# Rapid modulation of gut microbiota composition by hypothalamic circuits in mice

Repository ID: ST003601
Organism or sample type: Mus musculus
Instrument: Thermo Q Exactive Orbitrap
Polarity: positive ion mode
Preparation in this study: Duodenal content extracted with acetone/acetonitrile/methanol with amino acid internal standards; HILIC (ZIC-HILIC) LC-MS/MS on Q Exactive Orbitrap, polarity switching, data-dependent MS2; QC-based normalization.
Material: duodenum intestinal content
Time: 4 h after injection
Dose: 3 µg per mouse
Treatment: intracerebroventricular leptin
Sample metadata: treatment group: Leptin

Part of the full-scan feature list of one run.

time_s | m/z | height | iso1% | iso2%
824 | 542.068 | 9.2e4 | - | -
824 | 119.083 | 8.6e4 | - | -
824 | 121.081 | 8.1e4 | - | -
824 | 130.123 | 7.7e4 | - | -
824 | 176.103 | 6.2e4 | - | -
824 | 143.118 | 5.2e4 | - | -
824 | 136.043 | 5.1e4 | - | -
824 | 181.072 | 3.6e4 | - | -
824 | 366.213 | 2.9e4 | - | -
827 | 261.119 | 4.8e5 | - | -
827 | 220.093 | 3.2e5 | - | -
827 | 324.059 | 1.9e5 | - | -
827 | 79.043 | 1.7e5 | - | -
827 | 372.224 | 1.7e5 | - | -
827 | 283.101 | 1.6e5 | - | -
827 | 868.442 | 1.1e5 | - | -
827 | 426.246 | 6.9e4 | - | -
827 | 613.343 | 6.7e4 | - | -
827 | 114.080 | 3.7e4 | - | -
827 | 172.152 | 3.1e4 | - | -
831 | 437.250 | 5.6e5 | 22 | -
831 | 329.193 | 2.1e5 | - | -
831 | 430.302 | 6.5e4 | - | -
831 | 432.280 | 4.1e4 | - | -
831 | 137.071 | 3.9e4 | - | -
831 | 114.079 | 3.3e4 | - | -
831 | 214.253 | 3.1e4 | - | -
834 | 144.982 | 1.0e6 | - | -
834 | 141.113 | 8.7e5 | - | -
834 | 374.182 | 3.4e5 | - | -
834 | 142.026 | 2.6e5 | - | -
834 | 148.993 | 8.3e4 | - | -
834 | 110.060 | 7.6e4 | - | -
834 | 115.050 | 3.4e4 | - | -
834 | 166.097 | 3.3e4 | - | -
837 | 193.082 | 1.0e6 | - | -
837 | 234.108 | 6.0e5 | - | -
837 | 256.090 | 1.9e5 | - | -
837 | 378.162 | 1.1e5 | - | -
837 | 294.129 | 1.0e5 | - | -
837 | 560.318 | 9.7e4 | - | -
837 | 81.042 | 9.1e4 | - | -
837 | 455.260 | 4.8e4 | - | -
837 | 419.188 | 4.6e4 | - | -
837 | 146.060 | 3.2e4 | - | -
840 | 303.145 | 3.4e5 | - | -
840 | 245.186 | 1.9e5 | - | -
840 | 411.234 | 5.1e4 | - | -
840 | 345.249 | 4.7e4 | - | -
843 | 74.096 | 1.6e6 | - | -
843 | 359.265 | 4.9e5 | 16 | -
843 | 340.197 | 1.9e5 | - | -
843 | 425.250 | 1.3e5 | - | -
843 | 360.166 | 1.1e5 | - | -
843 | 222.149 | 3.3e4 | - | -
843 | 396.310 | 2.9e4 | - | -
847 | 536.442 | 2.6e5 | 37 | -
847 | 391.236 | 7.2e4 | - | -
847 | 499.748 | 6.0e4 | - | -
847 | 164.008 | 5.4e4 | - | -
850 | 460.313 | 4.3e5 | - | -
850 | 379.146 | 2.6e5 | - | -
850 | 220.093 | 2.6e5 | - | -
850 | 121.076 | 8.9e4 | - | -
850 | 75.063 | 8.3e4 | - | -
850 | 114.128 | 7.4e4 | - | -
850 | 75.057 | 5.8e4 | - | -
850 | 196.097 | 4.5e4 | - | -
850 | 132.113 | 4.3e4 | - | -
850 | 166.123 | 3.0e4 | - | -
853 | 137.046 | 1.6e6 | - | -
853 | 120.081 | 1.5e6 | - | -
853 | 104.071 | 1.5e6 | - | -
853 | 456.292 | 2.9e5 | - | -
853 | 70.065 | 2.6e5 | - | -
853 | 614.387 | 2.6e5 | - | -
853 | 114.098 | 1.5e5 | - | -
853 | 114.055 | 1.3e5 | - | -
853 | 87.044 | 1.2e5 | - | -
853 | 231.170 | 9.8e4 | - | -
853 | 363.205 | 9.6e4 | - | -
853 | 158.117 | 8.4e4 | - | -
853 | 110.058 | 8.1e4 | - | -
853 | 217.154 | 7.1e4 | - | -
853 | 133.097 | 6.8e4 | - | -
853 | 114.075 | 6.4e4 | - | -
853 | 155.118 | 5.9e4 | - | -
853 | 166.094 | 5.4e4 | - | -
853 | 155.081 | 4.9e4 | - | -
853 | 210.112 | 4.7e4 | - | -
853 | 103.054 | 4.7e4 | - | -
853 | 77.036 | 4.6e4 | - | -
853 | 118.091 | 4.3e4 | - | -
853 | 192.108 | 4.3e4 | - | -
853 | 423.234 | 3.5e4 | - | -
853 | 147.084 | 3.0e4 | - | -
853 | 135.091 | 2.8e4 | - | -
856 | 115.063 | 8.3e5 | - | -
856 | 301.187 | 4.5e5 | - | -
856 | 268.104 | 4.3e5 | 14 | -
856 | 545.304 | 4.2e5 | 28 | -
856 | 161.107 | 1.7e5 | - | -
856 | 142.948 | 1.3e5 | - | -
856 | 114.073 | 1.3e5 | - | -
856 | 486.303 | 1.2e5 | - | -
856 | 131.118 | 1.2e5 | - | -
856 | 89.071 | 1.1e5 | - | -
856 | 427.230 | 9.8e4 | - | -
856 | 584.089 | 8.9e4 | - | -
856 | 228.650 | 8.8e4 | - | -
856 | 90.977 | 8.7e4 | - | -
856 | 228.128 | 8.6e4 | - | -
856 | 74.071 | 6.5e4 | - | -
856 | 139.095 | 6.3e4 | - | -
856 | 110.059 | 6.2e4 | - | -
856 | 441.245 | 5.2e4 | - | -
856 | 131.120 | 5.1e4 | - | -
856 | 632.340 | 4.7e4 | - | -
856 | 123.941 | 4.5e4 | - | -
856 | 300.289 | 4.3e4 | - | -
856 | 126.128 | 4.1e4 | - | -
856 | 140.071 | 4.1e4 | - | -
856 | 234.956 | 3.8e4 | - | -
856 | 560.078 | 3.7e4 | - | -
856 | 189.102 | 3.7e4 | - | -
856 | 154.990 | 3.5e4 | - | -
856 | 161.079 | 3.5e4 | - | -
856 | 133.099 | 3.3e4 | - | -
856 | 400.295 | 3.3e4 | - | -
856 | 158.081 | 2.9e4 | - | -
860 | 144.982 | 9.2e5 | - | -
860 | 79.990 | 6.9e5 | - | -
860 | 104.107 | 4.3e5 | - | -
860 | 342.156 | 4.1e5 | 13 | -
860 | 107.967 | 2.2e5 | - | -
860 | 114.034 | 1.9e5 | - | -
860 | 370.208 | 1.7e5 | - | -
860 | 348.070 | 1.1e5 | - | -
860 | 140.082 | 9.4e4 | - | -
860 | 306.279 | 8.3e4 | - | -
860 | 209.946 | 7.1e4 | - | -
860 | 199.975 | 5.0e4 | - | -
860 | 152.022 | 4.5e4 | - | -
860 | 175.954 | 4.2e4 | - | -
860 | 277.114 | 3.9e4 | - | -
860 | 475.776 | 3.6e4 | - | -
860 | 114.049 | 3.4e4 | - | -
860 | 467.260 | 3.3e4 | - | -
860 | 114.084 | 3.2e4 | - | -
860 | 150.128 | 3.1e4 | - | -
860 | 241.001 | 3.1e4 | - | -
860 | 192.944 | 3.1e4 | - | -
860 | 476.306 | 2.9e4 | - | -
863 | 61.040 | 3.2e5 | - | -
863 | 373.255 | 2.4e5 | - | -
863 | 536.254 | 1.4e5 | 78 | -
863 | 158.964 | 6.7e4 | - | -
863 | 114.077 | 4.1e4 | - | -
863 | 142.939 | 4.0e4 | - | -
863 | 109.076 | 3.5e4 | - | -
866 | 123.055 | 1.2e6 | - | -
866 | 340.198 | 5.8e5 | 14 | -
866 | 354.213 | 2.3e5 | - | -
866 | 149.074 | 5.2e4 | - | -
866 | 93.065 | 4.8e4 | - | -
866 | 241.658 | 3.9e4 | - | -
869 | 227.125 | 9.5e5 | - | -
869 | 136.048 | 4.7e5 | - | -
869 | 76.076 | 2.1e5 | - | -
869 | 607.229 | 1.6e5 | - | -
869 | 385.255 | 1.2e5 | - | -
869 | 132.113 | 5.1e4 | - | -
869 | 154.086 | 3.4e4 | - | -
872 | 114.063 | 4.6e5 | - | -
872 | 66.034 | 2.6e5 | - | -
872 | 114.072 | 2.0e5 | - | -
872 | 536.442 | 1.5e5 | - | -
872 | 106.053 | 8.9e4 | - | -
872 | 131.129 | 6.8e4 | - | -
876 | 184.058 | 2.5e5 | - | -
876 | 110.020 | 1.2e5 | - | -
876 | 326.182 | 1.1e5 | - | -
876 | 427.105 | 9.4e4 | - | -
876 | 117.102 | 5.3e4 | - | -
876 | 184.108 | 3.9e4 | - | -
876 | 159.124 | 3.7e4 | - | -
876 | 348.310 | 3.7e4 | - | -
876 | 112.076 | 3.5e4 | - | -
876 | 98.981 | 3.3e4 | - | -
876 | 496.622 | 3.3e4 | - | -
879 | 389.121 | 1.3e6 | 9 | -
879 | 185.071 | 8.0e5 | - | -
879 | 79.990 | 7.9e5 | - | -
879 | 222.029 | 7.3e5 | - | -
879 | 297.132 | 7.2e5 | 10 | -
879 | 125.000 | 6.7e5 | - | -
879 | 84.057 | 6.7e5 | 7 | -
879 | 79.029 | 6.4e5 | - | -
879 | 86.071 | 3.4e5 | - | -
879 | 572.187 | 2.9e5 | - | -
879 | 166.026 | 2.7e5 | - | -
879 | 474.266 | 2.4e5 | - | -
879 | 98.984 | 2.4e5 | - | -
879 | 469.663 | 1.9e5 | - | -
879 | 394.098 | 1.7e5 | - | -
879 | 114.091 | 1.6e5 | - | -
879 | 561.197 | 1.4e5 | - | -
879 | 91.783 | 1.3e5 | - | -
879 | 485.632 | 1.2e5 | - | -
879 | 480.654 | 1.2e5 | - | -
879 | 140.011 | 1.1e5 | - | -
879 | 441.175 | 1.1e5 | - | -
879 | 378.130 | 9.0e4 | - | -
879 | 770.845 | 8.3e4 | - | -
879 | 231.546 | 7.5e4 | - | -
879 | 226.118 | 7.3e4 | - | -
879 | 115.073 | 6.8e4 | - | -
879 | 634.539 | 6.3e4 | - | -
879 | 209.092 | 5.1e4 | - | -
879 | 405.093 | 4.9e4 | - | -
879 | 99.055 | 4.7e4 | - | -
879 | 172.133 | 4.7e4 | - | -
879 | 105.045 | 3.8e4 | - | -
879 | 61.084 | 3.7e4 | - | -
879 | 83.069 | 3.3e4 | - | -
882 | 359.240 | 1.9e5 | - | -
882 | 278.160 | 1.5e5 | - | -
882 | 302.566 | 1.4e5 | - | -
882 | 297.588 | 1.3e5 | - | -
882 | 415.175 | 1.3e5 | - | -
882 | 184.096 | 9.1e4 | - | -
882 | 442.276 | 8.8e4 | - | -
882 | 325.024 | 7.8e4 | - | -
882 | 96.057 | 7.0e4 | - | -
882 | 252.144 | 6.0e4 | - | -
882 | 310.310 | 5.1e4 | - | -
882 | 426.321 | 4.9e4 | - | -
882 | 166.097 | 4.9e4 | - | -
882 | 165.102 | 4.4e4 | - | -
882 | 172.108 | 4.3e4 | - | -
882 | 97.063 | 4.1e4 | - | -
882 | 467.064 | 3.9e4 | - | -
882 | 782.567 | 3.7e4 | - | -
882 | 154.097 | 3.3e4 | - | -
885 | 214.647 | 2.3e5 | - | -
885 | 133.133 | 1.7e5 | - | -
885 | 114.074 | 7.9e4 | - | -
888 | 269.160 | 8.1e5 | - | -
888 | 428.286 | 6.2e5 | 24 | -
888 | 383.203 | 8.6e4 | - | -
888 | 283.997 | 7.9e4 | - | -
888 | 81.065 | 4.6e4 | - | -
888 | 453.245 | 4.6e4 | - | -
891 | 198.124 | 4.8e5 | - | -
891 | 454.302 | 6.8e4 | - | -
891 | 227.655 | 6.8e4 | - | -
891 | 458.297 | 5.6e4 | - | -
891 | 100.039 | 5.2e4 | - | -
891 | 291.032 | 4.7e4 | - | -
891 | 388.305 | 3.4e4 | - | -
895 | 322.187 | 1.5e6 | 15 | -
895 | 104.071 | 7.1e5 | 5 | -
895 | 331.233 | 3.9e5 | - | -
895 | 136.048 | 2.9e5 | - | -
895 | 356.192 | 2.6e5 | - | -
895 | 521.512 | 1.5e5 | - | -
895 | 423.235 | 8.8e4 | - | -
895 | 274.042 | 7.0e4 | - | -
895 | 124.043 | 4.2e4 | - | -
898 | 74.060 | 7.6e5 | - | -
898 | 374.239 | 2.7e5 | - | -
898 | 395.229 | 1.9e5 | - | -
898 | 634.322 | 1.7e5 | - | -
898 | 487.087 | 9.2e4 | - | -
898 | 465.106 | 6.3e4 | - | -
898 | 95.057 | 4.4e4 | - | -
898 | 267.172 | 3.9e4 | - | -
898 | 167.082 | 3.4e4 | - | -
901 | 317.665 | 1.8e5 | - | -
901 | 457.240 | 1.5e5 | - | -
901 | 114.091 | 1.3e5 | - | -
901 | 81.042 | 1.1e5 | - | -
901 | 171.076 | 4.9e4 | - | -
901 | 68.045 | 3.4e4 | - | -
901 | 115.050 | 3.3e4 | - | -
904 | 144.982 | 1.4e6 | - | -
904 | 262.050 | 1.2e6 | - | -
904 | 146.980 | 6.3e5 | - | -
904 | 72.081 | 4.2e5 | - | -
904 | 157.061 | 4.2e5 | - | -
904 | 133.028 | 4.0e5 | - | -
904 | 304.022 | 3.9e5 | - | -
904 | 248.021 | 2.9e5 | - | -
904 | 252.977 | 2.7e5 | - | -
904 | 137.983 | 1.7e5 | - | -
904 | 257.932 | 1.1e5 | - | -
904 | 257.160 | 1.1e5 | - | -
904 | 482.272 | 9.5e4 | - | -
904 | 412.113 | 8.7e4 | - | -
904 | 110.060 | 8.5e4 | - | -
904 | 299.067 | 8.4e4 | - | -
904 | 234.947 | 8.0e4 | - | -
904 | 282.279 | 6.0e4 | - | -
904 | 786.599 | 5.8e4 | 56 | -
904 | 423.972 | 5.3e4 | - | -
904 | 759.571 | 5.1e4 | - | -
904 | 496.339 | 4.4e4 | - | -
904 | 176.103 | 4.0e4 | - | -
904 | 195.088 | 3.2e4 | - | -
904 | 80.033 | 3.1e4 | - | -
907 | 520.509 | 3.7e5 | - | -
907 | 169.061 | 3.1e5 | - | -
907 | 81.042 | 1.1e5 | - | -
907 | 322.212 | 7.8e4 | - | -
907 | 357.355 | 7.3e4 | - | -
907 | 262.888 | 6.6e4 | - | -
907 | 345.224 | 4.9e4 | - | -
907 | 123.100 | 4.1e4 | - | -
907 | 275.973 | 3.9e4 | - | -
907 | 138.066 | 3.8e4 | - | -
907 | 118.091 | 3.0e4 | - | -
907 | 348.310 | 3.0e4 | - | -
907 | 242.150 | 2.8e4 | - | -
911 | 137.046 | 1.1e6 | - | -
911 | 130.159 | 1.0e6 | - | -
911 | 88.076 | 9.1e5 | - | -
911 | 141.113 | 8.7e5 | - | -
911 | 294.181 | 5.2e5 | 16 | -
911 | 197.103 | 3.8e5 | - | -
911 | 60.081 | 2.8e5 | - | -
911 | 142.939 | 2.1e5 | - | -
911 | 206.114 | 1.6e5 | - | -
911 | 183.965 | 1.4e5 | - | -
911 | 389.250 | 1.2e5 | - | -
911 | 389.236 | 9.2e4 | - | -
911 | 408.310 | 8.7e4 | - | -
911 | 357.249 | 8.4e4 | - | -
911 | 126.066 | 7.0e4 | - | -
911 | 557.304 | 6.3e4 | - | -
911 | 122.060 | 5.6e4 | - | -
911 | 158.912 | 5.5e4 | - | -
911 | 359.265 | 5.4e4 | - | -
911 | 229.155 | 4.3e4 | - | -
911 | 156.065 | 4.1e4 | - | -
911 | 109.072 | 3.9e4 | - | -
911 | 159.124 | 3.8e4 | - | -
911 | 158.154 | 3.5e4 | - | -
911 | 128.143 | 3.3e4 | - | -
911 | 157.108 | 3.3e4 | - | -
911 | 75.057 | 3.2e4 | - | -
911 | 190.144 | 3.0e4 | - | -
914 | 361.198 | 5.4e5 | - | -
914 | 600.371 | 2.0e5 | - | -
914 | 227.114 | 1.9e5 | - | -
914 | 83.040 | 1.6e5 | - | -
914 | 345.249 | 1.2e5 | - | -
914 | 428.219 | 9.0e4 | - | -
914 | 326.004 | 7.8e4 | - | -
914 | 164.920 | 7.0e4 | - | -
914 | 214.253 | 5.4e4 | - | -
914 | 230.186 | 5.1e4 | - | -
914 | 324.289 | 4.7e4 | - | -
914 | 533.327 | 4.1e4 | - | -
914 | 427.229 | 3.9e4 | - | -
914 | 143.118 | 3.8e4 | - | -
914 | 425.337 | 3.5e4 | - | -
914 | 202.118 | 2.8e4 | - | -
917 | 127.032 | 1.1e5 | - | -
917 | 432.281 | 1.0e5 | - | -
917 | 397.219 | 8.9e4 | - | -
917 | 114.055 | 7.4e4 | - | -
917 | 95.024 | 3.5e4 | - | -
917 | 181.014 | 3.3e4 | - | -
917 | 506.493 | 3.2e4 | - | -
917 | 438.321 | 3.1e4 | - | -
917 | 116.067 | 2.8e4 | - | -
920 | 326.182 | 4.1e5 | - | -
920 | 375.237 | 1.9e5 | - | -
923 | 319.140 | 1.5e6 | 14 | -
923 | 240.170 | 6.3e5 | 10 | -
923 | 188.139 | 2.6e5 | - | -
923 | 359.240 | 1.5e5 | - | -
923 | 447.067 | 5.8e4 | - | -
923 | 291.033 | 5.4e4 | - | -
923 | 151.087 | 3.4e4 | - | -
923 | 274.042 | 3.0e4 | - | -
927 | 416.261 | 2.9e5 | - | -
927 | 189.134 | 1.5e5 | - | -
927 | 116.107 | 1.3e5 | - | -
927 | 570.361 | 8.5e4 | - | -
927 | 398.239 | 6.4e4 | - | -
927 | 200.103 | 6.0e4 | - | -
927 | 123.099 | 3.3e4 | - | -
927 | 444.281 | 3.3e4 | - | -
930 | 114.063 | 3.3e5 | - | -
930 | 505.280 | 1.4e5 | - | -
930 | 389.695 | 8.6e4 | - | -
930 | 413.214 | 6.6e4 | - | -
930 | 159.113 | 5.4e4 | - | -
930 | 282.179 | 4.2e4 | - | -
